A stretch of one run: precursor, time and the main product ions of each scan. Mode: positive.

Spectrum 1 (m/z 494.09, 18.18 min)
{"peaks": [[381.316, 100], [461.166, 56], [382.235, 28], [476.193, 23], [350.243, 23], [458.381, 20], [475.221, 20], [462.191, 19], [259.226, 15], [243.279, 14], [287.250, 12], [460.470, 11], [171.096, 9], [438.180, 8], [457.370, 8], [199.102, 7], [314.148, 6], [421.263, 6], [433.164, 5], [449.652, 5], [377.453, 5], [424.091, 4]]}

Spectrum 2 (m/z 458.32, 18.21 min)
{"peaks": [[422.354, 100], [252.108, 58], [216.034, 40], [179.957, 20], [233.927, 20], [386.207, 16], [197.971, 12], [440.084, 10], [189.112, 8], [426.300, 8], [224.186, 6], [404.169, 5], [207.146, 5], [425.086, 4], [401.390, 4], [394.341, 3]]}

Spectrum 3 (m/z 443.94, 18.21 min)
{"peaks": [[412.074, 100], [400.365, 88], [411.286, 88], [405.415, 61], [315.859, 56], [362.053, 51], [397.319, 50], [385.191, 46], [317.312, 43], [427.304, 43], [178.084, 39], [413.381, 35], [312.673, 33], [395.390, 28], [401.406, 28], [399.146, 27], [291.186, 24], [415.206, 24], [334.884, 24], [259.077, 23], [404.262, 23], [229.180, 23]]}

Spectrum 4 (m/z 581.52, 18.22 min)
{"peaks": [[469.355, 100], [331.264, 61], [243.104, 43], [347.216, 32], [470.334, 26], [375.171, 26], [287.097, 24], [509.497, 23], [199.095, 20], [271.109, 18], [315.174, 16], [510.399, 12], [303.288, 12], [332.327, 10], [259.241, 9], [227.203, 8], [215.004, 8], [257.082, 7], [171.186, 5], [304.241, 5], [228.938, 5], [301.127, 5]]}

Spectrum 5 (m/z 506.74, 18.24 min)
{"peaks": [[449.361, 100], [446.243, 96], [418.166, 81], [410.263, 51], [474.128, 43], [419.317, 38], [468.255, 37], [349.089, 34], [447.240, 24], [404.325, 21], [382.390, 19], [464.469, 19], [470.359, 18], [432.267, 18], [491.697, 17], [428.247, 16], [440.798, 15], [411.367, 13], [478.844, 13], [471.403, 13], [388.269, 13], [489.499, 12]]}

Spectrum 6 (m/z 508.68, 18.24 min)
{"peaks": [[448.273, 100], [420.402, 98], [450.499, 97], [477.157, 70], [476.088, 68], [472.102, 67], [490.332, 40], [465.320, 40], [421.461, 39], [235.243, 28], [419.717, 28], [351.280, 28], [480.400, 28], [410.133, 27], [340.896, 25], [247.216, 24], [449.153, 23], [472.994, 22], [470.436, 22], [411.481, 21], [314.096, 21], [451.430, 20]]}

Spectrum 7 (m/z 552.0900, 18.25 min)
{"peaks": [[520.091, 100], [519.156, 50], [493.392, 21], [350.103, 21], [534.197, 14], [501.789, 10], [311.946, 9], [518.389, 8], [484.072, 8], [494.548, 8], [292.161, 7], [533.191, 7], [515.995, 5], [312.691, 4], [483.065, 4], [515.069, 4], [349.381, 3]]}

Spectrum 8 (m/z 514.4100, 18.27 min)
{"peaks": [[440.229, 100], [478.274, 71], [477.292, 63], [476.193, 63], [412.209, 61], [441.195, 58], [413.264, 27], [260.186, 26], [238.969, 22], [482.043, 22], [241.056, 19], [385.388, 14], [479.276, 14], [406.328, 11], [432.337, 11], [404.173, 10], [278.335, 10], [442.279, 10], [384.301, 9], [240.169, 9], [434.296, 9], [405.397, 8]]}

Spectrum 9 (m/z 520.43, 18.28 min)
{"peaks": [[376.166, 100], [294.180, 20], [432.173, 11], [484.247, 10], [460.227, 9], [377.172, 8], [318.195, 7], [224.153, 5], [354.031, 4], [424.369, 3], [316.156, 3], [182.068, 3], [340.195, 3]]}

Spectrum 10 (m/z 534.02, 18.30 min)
{"peaks": [[502.340, 100], [476.191, 68], [432.220, 38], [474.291, 21], [392.146, 19], [446.188, 18], [516.378, 14], [438.416, 11], [519.126, 10], [498.399, 7], [448.232, 7], [489.436, 5], [410.401, 4], [377.285, 4], [242.153, 4], [497.184, 4], [376.264, 3]]}

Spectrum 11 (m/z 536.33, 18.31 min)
{"peaks": [[425.210, 100], [504.174, 58], [476.271, 54], [287.078, 49], [503.260, 40], [432.266, 28], [477.150, 27], [198.961, 24], [465.387, 24], [478.172, 23], [448.273, 20], [243.232, 18], [271.301, 17], [433.278, 16], [303.252, 15], [434.202, 14], [394.182, 14], [278.120, 14], [331.123, 13], [338.061, 13], [215.018, 11], [263.048, 10]]}

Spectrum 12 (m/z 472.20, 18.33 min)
{"peaks": [[310.148, 100], [282.154, 76], [439.199, 39], [433.364, 35], [440.219, 18], [359.053, 10], [239.096, 8], [267.258, 6], [453.377, 6], [435.412, 5], [434.099, 5], [365.392, 5], [296.369, 3], [454.230, 3], [310.869, 3]]}

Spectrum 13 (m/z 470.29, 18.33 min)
{"peaks": [[433.228, 100], [432.233, 91], [438.142, 46], [434.325, 14], [451.522, 7], [181.043, 6], [165.978, 5], [452.316, 4], [396.317, 4], [198.158, 3]]}

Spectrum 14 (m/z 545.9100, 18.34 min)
{"peaks": [[472.240, 100], [514.101, 76], [508.317, 41], [509.284, 40], [502.169, 40], [510.337, 36], [513.090, 33], [501.240, 16], [528.064, 14], [430.371, 11], [471.548, 10], [454.262, 10], [418.159, 9], [499.465, 8], [527.181, 7], [500.387, 7], [464.365, 7], [429.462, 6], [482.052, 6], [469.045, 5], [261.792, 5], [483.086, 5]]}

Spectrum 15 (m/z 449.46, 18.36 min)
{"peaks": [[337.229, 100], [199.191, 14], [215.060, 11], [243.121, 5], [377.178, 4], [338.024, 4]]}

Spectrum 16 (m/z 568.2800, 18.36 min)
{"peaks": [[508.238, 100], [444.338, 18], [472.340, 12], [452.176, 11], [295.100, 8]]}

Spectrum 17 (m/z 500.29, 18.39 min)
{"peaks": [[468.282, 100], [467.131, 98], [481.324, 39], [249.178, 29], [450.259, 28], [355.929, 21], [464.274, 18], [482.089, 16], [293.941, 16], [387.266, 15], [357.252, 14], [422.352, 14], [472.225, 13], [201.062, 13], [440.061, 12], [463.391, 12], [438.376, 12], [352.389, 12], [273.098, 12], [437.337, 11], [164.145, 10], [489.813, 10]]}

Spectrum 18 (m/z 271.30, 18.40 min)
{"peaks": [[253.200, 100], [135.086, 35], [165.115, 28], [240.210, 24], [215.251, 23], [243.125, 18], [203.226, 17], [246.086, 16], [161.109, 16], [200.924, 13], [228.931, 12], [208.836, 11], [133.018, 10], [89.011, 9], [95.115, 9], [159.103, 8], [118.949, 8], [221.122, 7], [187.068, 7], [255.810, 6], [191.130, 5], [242.093, 5]]}

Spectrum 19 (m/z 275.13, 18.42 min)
{"peaks": [[181.165, 100], [191.229, 85], [257.195, 52], [256.134, 50], [171.085, 34], [216.967, 20], [246.087, 12], [199.147, 12], [247.128, 10], [145.009, 10], [201.211, 10], [189.008, 10], [214.981, 8], [101.079, 8], [93.105, 7], [111.102, 7], [239.086, 7], [233.217, 6], [164.990, 6], [205.103, 6], [163.177, 6], [231.766, 6]]}

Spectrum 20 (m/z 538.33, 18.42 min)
{"peaks": [[505.968, 100], [520.260, 94], [434.315, 33], [504.935, 26], [519.623, 10], [278.265, 9], [425.362, 7], [478.389, 6], [494.272, 5], [279.195, 5], [502.321, 5], [458.220, 5], [492.331, 4], [263.206, 4], [477.159, 4], [450.379, 4], [299.964, 4], [500.236, 3], [398.347, 3]]}

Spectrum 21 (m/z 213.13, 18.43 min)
{"peaks": [[195.167, 100], [171.090, 65], [157.094, 43], [185.219, 40], [167.150, 21], [198.069, 20], [177.165, 17], [168.968, 12], [143.055, 12], [97.009, 11], [95.087, 6], [180.954, 6], [149.150, 6], [155.024, 6], [196.156, 5], [145.186, 5], [200.841, 5], [99.091, 5], [84.902, 4], [184.120, 4], [159.041, 4], [92.928, 4]]}

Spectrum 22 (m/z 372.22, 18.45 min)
{"peaks": [[354.113, 100], [287.024, 96], [259.044, 30], [336.221, 28], [339.724, 14], [288.034, 14], [159.192, 10], [301.124, 9], [328.792, 8], [358.365, 8], [313.297, 7], [189.028, 7], [273.158, 6], [203.038, 6], [355.132, 6], [270.069, 6], [362.692, 6], [344.330, 6], [159.867, 5], [215.975, 4], [299.964, 3], [235.236, 3]]}

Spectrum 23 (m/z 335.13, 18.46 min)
{"peaks": [[279.122, 100], [194.964, 71], [263.254, 53], [289.130, 34], [278.324, 33], [317.159, 29], [151.082, 21], [235.091, 16], [247.218, 15], [228.887, 12], [319.196, 11], [275.227, 11], [272.936, 10], [261.311, 10], [277.298, 10], [207.022, 8], [296.244, 8], [147.043, 8], [210.967, 8], [262.265, 8], [176.940, 7], [199.089, 7]]}

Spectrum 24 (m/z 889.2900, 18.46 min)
{"peaks": [[870.204, 100], [871.250, 46], [853.187, 34], [852.193, 25], [662.483, 10], [829.237, 10], [835.488, 9], [869.466, 9], [579.981, 8], [595.273, 7], [845.714, 7], [732.995, 7], [799.452, 6], [820.223, 6], [861.400, 6], [734.148, 6], [633.336, 6], [561.303, 6], [813.273, 6], [661.288, 5], [597.837, 5], [844.581, 5]]}

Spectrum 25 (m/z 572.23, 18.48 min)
{"peaks": [[468.330, 100], [528.234, 33], [536.306, 30], [497.936, 25], [544.339, 21], [432.284, 21], [492.209, 13], [510.305, 9], [511.423, 7], [440.235, 4], [512.250, 3]]}

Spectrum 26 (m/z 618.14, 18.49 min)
{"peaks": [[536.337, 100], [537.303, 55], [538.319, 40], [514.080, 26], [515.155, 15], [522.369, 9], [516.221, 7], [523.186, 5]]}

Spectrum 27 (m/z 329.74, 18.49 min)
{"peaks": [[311.133, 100], [283.223, 66], [312.358, 57], [300.994, 38], [250.792, 30], [221.225, 26], [256.072, 22], [320.931, 20], [314.289, 19], [215.253, 18], [233.237, 16], [270.946, 16], [173.163, 15], [293.087, 15], [203.046, 15], [207.024, 13], [209.060, 12], [253.798, 11], [284.736, 11], [267.162, 11], [163.119, 11], [176.970, 10]]}

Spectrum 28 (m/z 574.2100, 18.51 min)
{"peaks": [[470.276, 100], [469.291, 43], [530.230, 42], [546.141, 26], [500.252, 21], [529.287, 18], [545.177, 12], [432.279, 11], [512.152, 11], [538.337, 9], [434.238, 9], [468.218, 8], [492.205, 8], [494.255, 8], [433.235, 7], [537.173, 7], [493.229, 7], [536.181, 6], [442.412, 5], [499.561, 5], [511.118, 4], [396.338, 3]]}

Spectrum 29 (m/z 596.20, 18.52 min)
{"peaks": [[564.070, 100], [563.126, 64], [328.233, 57], [536.283, 41], [538.428, 37], [578.124, 29], [537.298, 28], [329.263, 25], [577.014, 22], [470.403, 14], [562.462, 12], [494.321, 11], [492.175, 10], [514.258, 10], [546.037, 9], [493.299, 9], [260.149, 9], [545.073, 6], [469.187, 6], [400.168, 6], [513.152, 5], [452.355, 4]]}

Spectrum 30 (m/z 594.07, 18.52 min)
{"peaks": [[561.977, 100], [575.992, 22], [536.278, 15], [328.221, 12], [492.356, 6], [544.221, 6], [260.221, 4]]}

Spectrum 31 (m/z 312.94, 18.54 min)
{"peaks": [[149.082, 100], [90.910, 21], [251.839, 10], [294.143, 8], [109.141, 4], [102.046, 4], [165.077, 4], [284.234, 4], [295.282, 3]]}

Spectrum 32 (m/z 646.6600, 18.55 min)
{"peaks": [[628.118, 100], [603.529, 70], [618.509, 67], [637.984, 59], [628.909, 54], [445.004, 46], [611.770, 46], [389.399, 43], [432.084, 40], [614.176, 38], [333.300, 37], [609.534, 37], [629.546, 36], [537.254, 35], [471.279, 34], [525.420, 31], [549.290, 28], [574.859, 28], [602.340, 28], [600.253, 27], [320.379, 27], [587.369, 26]]}

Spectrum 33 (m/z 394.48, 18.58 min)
{"peaks": [[376.046, 100], [203.191, 28], [333.301, 25], [364.936, 23], [362.216, 18], [281.206, 18], [335.830, 17], [305.216, 16], [255.063, 16], [377.388, 14], [365.976, 14], [224.120, 12], [380.170, 9], [277.228, 9], [200.941, 8], [347.994, 8], [237.219, 6], [239.214, 6], [311.983, 6], [258.087, 6], [208.884, 6], [150.946, 5]]}

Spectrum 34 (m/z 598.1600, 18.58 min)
{"peaks": [[564.977, 100], [579.094, 29], [329.266, 12], [537.389, 11], [564.215, 10], [539.267, 10], [538.352, 8], [328.264, 7], [566.085, 7], [494.284, 4], [547.066, 4], [493.329, 4], [495.342, 4]]}

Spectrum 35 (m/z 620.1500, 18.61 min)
{"peaks": [[537.348, 100], [538.297, 69], [539.266, 32], [515.211, 17], [516.194, 12], [523.358, 7], [517.183, 6], [524.237, 5], [514.609, 4]]}

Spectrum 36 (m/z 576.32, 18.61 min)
{"peaks": [[471.231, 100], [472.190, 72], [531.158, 38], [547.211, 29], [532.174, 28], [470.239, 19], [548.311, 17], [434.267, 12], [494.256, 11], [513.126, 10], [435.264, 9], [433.216, 9], [495.211, 8], [493.252, 7], [544.122, 7], [514.123, 6], [546.529, 5], [530.405, 4], [538.264, 4], [443.309, 4]]}

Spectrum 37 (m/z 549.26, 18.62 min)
{"peaks": [[477.442, 100], [531.353, 53], [448.935, 41], [513.195, 35], [516.176, 31], [503.222, 30], [530.319, 28], [532.209, 25], [517.250, 24], [348.062, 21], [488.348, 20], [446.984, 19], [518.304, 17], [510.067, 16], [476.769, 16], [446.288, 15], [418.458, 15], [466.293, 13], [527.349, 12], [435.355, 12], [359.092, 12], [406.218, 12]]}

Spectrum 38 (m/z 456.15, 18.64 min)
{"peaks": [[424.037, 100], [438.196, 19], [437.293, 15], [427.318, 10], [395.143, 6], [370.175, 6], [412.770, 5], [420.254, 4], [371.215, 4], [422.488, 4], [199.894, 4], [360.664, 4], [201.899, 3], [409.250, 3], [440.027, 3], [440.687, 3]]}

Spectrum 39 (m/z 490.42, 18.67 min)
{"peaks": [[458.214, 100], [454.393, 29], [457.058, 23], [455.424, 23], [472.406, 21], [446.320, 20], [459.374, 19], [162.044, 18], [176.960, 17], [217.158, 13], [348.266, 11], [312.359, 11], [234.897, 9], [257.920, 7], [445.336, 7], [364.300, 6], [189.152, 6], [427.425, 6], [471.255, 5], [313.130, 5], [421.202, 5], [422.160, 5]]}

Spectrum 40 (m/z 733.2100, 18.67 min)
{"peaks": [[507.508, 100], [495.139, 20], [477.167, 20], [579.185, 7], [506.886, 6], [269.220, 6], [642.422, 4], [596.213, 4]]}

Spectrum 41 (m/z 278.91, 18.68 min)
{"peaks": [[204.761, 100], [149.042, 39], [269.280, 32], [261.142, 16], [260.057, 10], [195.006, 7], [219.246, 6], [208.913, 5], [235.023, 5], [251.249, 5], [255.314, 5], [248.255, 4], [273.946, 4], [237.296, 4], [221.162, 4], [241.254, 4], [249.959, 3], [233.270, 3], [200.981, 3]]}

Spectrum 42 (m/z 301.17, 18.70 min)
{"peaks": [[223.143, 100], [245.143, 38], [283.277, 29], [240.184, 18], [263.232, 16], [255.009, 15], [257.244, 9], [229.218, 8], [288.320, 7], [251.923, 6], [291.723, 6], [171.194, 6], [239.275, 5], [232.881, 5], [188.164, 5], [202.206, 4], [265.014, 4], [189.006, 4], [157.039, 4], [244.133, 3], [132.939, 3], [172.136, 3]]}

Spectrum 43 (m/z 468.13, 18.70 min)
{"peaks": [[436.186, 100], [380.104, 20], [262.048, 13], [164.021, 13], [379.083, 11], [370.158, 11], [172.057, 10], [407.137, 10], [173.969, 8], [244.157, 8], [408.199, 7], [371.278, 7], [202.007, 6], [449.328, 6], [164.960, 5], [367.787, 5], [261.049, 5], [155.047, 5], [239.093, 5], [236.127, 4], [148.152, 4], [212.168, 4]]}

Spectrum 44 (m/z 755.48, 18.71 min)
{"peaks": [[583.332, 100], [499.202, 29], [584.307, 24], [500.236, 5]]}

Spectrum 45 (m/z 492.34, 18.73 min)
{"peaks": [[455.418, 100], [460.287, 89], [459.383, 88], [454.232, 70], [447.362, 57], [456.520, 38], [434.362, 32], [448.239, 32], [217.186, 30], [295.302, 30], [391.358, 30], [432.228, 29], [461.268, 29], [349.100, 28], [294.267, 24], [234.135, 23], [161.963, 22], [427.341, 21], [446.356, 21], [258.059, 20], [345.684, 19], [311.803, 19]]}

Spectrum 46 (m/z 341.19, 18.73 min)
{"peaks": [[322.845, 100], [284.780, 92], [295.145, 68], [318.052, 67], [322.071, 61], [247.013, 59], [211.069, 56], [325.302, 54], [228.266, 54], [213.107, 53], [263.143, 50], [101.863, 50], [312.388, 49], [306.202, 44], [248.293, 37], [214.862, 36], [332.414, 35], [299.243, 33], [294.319, 33], [204.977, 31], [180.967, 30], [313.133, 30]]}

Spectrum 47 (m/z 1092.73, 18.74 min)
{"peaks": [[956.482, 100], [835.569, 57], [1046.450, 45], [1007.512, 40], [741.260, 40], [1045.572, 37], [890.457, 36], [803.824, 31], [1073.733, 31], [720.479, 27], [660.278, 27], [750.049, 26], [1023.083, 25], [725.475, 24], [768.211, 22], [915.552, 22], [921.524, 21], [929.284, 20], [932.590, 20], [465.806, 19], [967.654, 19], [748.934, 18]]}

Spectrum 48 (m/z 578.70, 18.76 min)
{"peaks": [[546.009, 100], [518.285, 25], [435.975, 21], [547.261, 16], [464.423, 14], [520.255, 12], [560.412, 11], [376.103, 11], [486.018, 11], [495.925, 10], [418.063, 8], [498.202, 8], [519.251, 8], [561.368, 7], [532.272, 6], [342.222, 6], [466.093, 6], [293.871, 5], [509.680, 5], [543.463, 5], [458.042, 5], [182.988, 5]]}

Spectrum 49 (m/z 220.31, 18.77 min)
{"peaks": [[192.157, 100], [204.143, 80], [178.095, 58], [202.131, 56], [167.204, 45], [202.947, 43], [205.109, 36], [135.014, 33], [163.178, 31], [149.855, 21], [197.062, 19], [120.894, 16], [172.972, 14], [162.201, 13], [164.208, 13], [183.068, 12], [136.981, 10], [206.249, 8], [146.971, 8], [100.021, 8], [185.096, 7], [133.828, 5]]}

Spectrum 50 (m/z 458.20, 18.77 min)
{"peaks": [[425.173, 100], [426.232, 97], [422.263, 41], [252.150, 34], [440.271, 21], [413.297, 15], [183.921, 13], [415.085, 10], [345.269, 10], [283.727, 9], [409.466, 9], [423.948, 9], [405.750, 9], [233.920, 8], [155.049, 8], [419.122, 7], [361.245, 7], [188.822, 7], [171.167, 7], [191.967, 6], [331.086, 6], [202.254, 6]]}

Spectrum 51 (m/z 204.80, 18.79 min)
{"peaks": [[177.095, 100], [187.155, 91], [189.180, 67], [148.024, 57], [163.030, 56], [145.084, 39], [149.156, 38], [135.103, 31], [120.154, 29], [161.209, 29], [186.157, 26], [176.073, 25], [122.863, 24], [161.887, 23], [131.166, 21], [121.121, 21], [105.954, 19], [171.941, 18], [134.130, 16], [190.223, 14], [192.079, 14], [132.959, 13]]}

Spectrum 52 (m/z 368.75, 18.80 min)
{"peaks": [[312.828, 100], [350.385, 39], [321.902, 31], [340.877, 26], [300.703, 24], [261.011, 22], [329.122, 21], [281.215, 21], [303.976, 17], [340.049, 16], [145.025, 15], [232.287, 14], [327.051, 14], [286.329, 13], [344.699, 12], [305.348, 11], [323.328, 10], [333.152, 10], [210.041, 9], [324.323, 9], [235.844, 9], [213.222, 9]]}

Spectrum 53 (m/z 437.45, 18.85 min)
{"peaks": [[305.709, 100], [409.226, 90], [308.966, 42], [301.300, 32], [308.050, 31], [297.997, 23], [222.167, 17], [230.081, 16], [318.335, 14], [279.714, 12], [222.782, 11], [149.114, 10], [426.140, 9], [259.149, 8], [193.959, 8], [298.727, 6], [314.765, 6], [231.082, 5], [310.894, 5], [426.952, 5], [312.861, 5], [400.248, 5]]}

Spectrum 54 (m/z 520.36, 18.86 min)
{"peaks": [[432.311, 100], [460.192, 61], [424.262, 49], [363.144, 30], [433.308, 20], [461.403, 12], [484.507, 12], [396.160, 11], [478.310, 9], [418.326, 8], [164.131, 6], [425.317, 6], [442.346, 5], [247.201, 4], [419.386, 3], [364.222, 3]]}

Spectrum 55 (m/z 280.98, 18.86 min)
{"peaks": [[205.857, 100], [206.776, 67], [204.871, 35], [204.246, 19], [253.157, 17], [223.191, 14], [149.997, 13], [150.972, 11], [235.002, 9], [149.090, 8], [225.162, 7], [224.166, 5], [237.070, 4], [267.089, 4], [221.133, 3], [211.128, 3], [168.119, 3]]}

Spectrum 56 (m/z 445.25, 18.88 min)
{"peaks": [[305.939, 100], [277.821, 15], [250.082, 13], [326.124, 10], [308.014, 4]]}

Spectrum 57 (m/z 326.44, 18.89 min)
{"peaks": [[251.133, 100], [308.343, 75], [209.260, 57], [261.847, 53], [266.133, 52], [312.235, 52], [198.059, 48], [290.254, 44], [186.139, 44], [281.207, 44], [229.252, 43], [270.032, 36], [159.850, 36], [162.080, 36], [233.175, 33], [185.008, 32], [282.313, 32], [153.061, 31], [288.005, 30], [148.020, 26], [272.096, 24], [299.184, 22]]}

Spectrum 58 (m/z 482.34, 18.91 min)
{"peaks": [[436.271, 100], [435.321, 85], [444.374, 41], [445.353, 40], [446.305, 7]]}

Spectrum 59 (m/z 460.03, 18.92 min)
{"peaks": [[427.111, 100], [428.213, 18], [424.494, 11], [400.226, 8], [236.041, 6], [345.333, 6], [414.289, 5], [413.329, 5], [443.019, 5], [254.118, 4], [368.307, 4], [439.143, 4], [220.105, 4], [442.173, 4], [194.927, 3], [207.167, 3]]}

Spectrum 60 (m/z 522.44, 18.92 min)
{"peaks": [[434.283, 100], [462.242, 86], [433.245, 74], [461.235, 68], [425.331, 67], [424.344, 50], [365.038, 32], [435.384, 30], [463.366, 21], [485.514, 18], [432.136, 17], [364.136, 16], [484.434, 16], [397.331, 15], [363.320, 11], [494.498, 11], [420.362, 11], [247.085, 10], [187.031, 10], [504.419, 9], [480.327, 9], [260.213, 9]]}

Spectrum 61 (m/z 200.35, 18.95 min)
{"peaks": [[181.943, 100], [88.057, 78], [102.027, 60], [116.125, 25], [73.959, 11], [130.116, 9], [71.043, 6], [99.976, 5], [144.064, 5], [172.080, 5], [83.017, 4], [158.184, 4], [196.891, 4]]}

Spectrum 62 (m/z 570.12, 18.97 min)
{"peaks": [[537.890, 100], [502.154, 22], [368.139, 14], [458.051, 8], [367.016, 7], [366.059, 6], [524.280, 4], [519.963, 3]]}

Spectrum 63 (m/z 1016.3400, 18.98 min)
{"peaks": [[969.215, 100], [901.534, 87], [956.031, 82], [997.417, 71], [999.698, 51], [947.397, 45], [953.814, 43], [998.803, 39], [883.452, 38], [959.321, 35], [903.376, 35], [671.051, 34], [979.377, 33], [691.209, 32], [809.945, 31], [957.604, 27], [985.648, 26], [617.373, 24], [955.095, 22], [879.449, 22], [713.509, 21], [983.084, 20]]}

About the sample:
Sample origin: Okeania hirsuta
Study: Cyanobacteria, Okeania hirsuta
Accession: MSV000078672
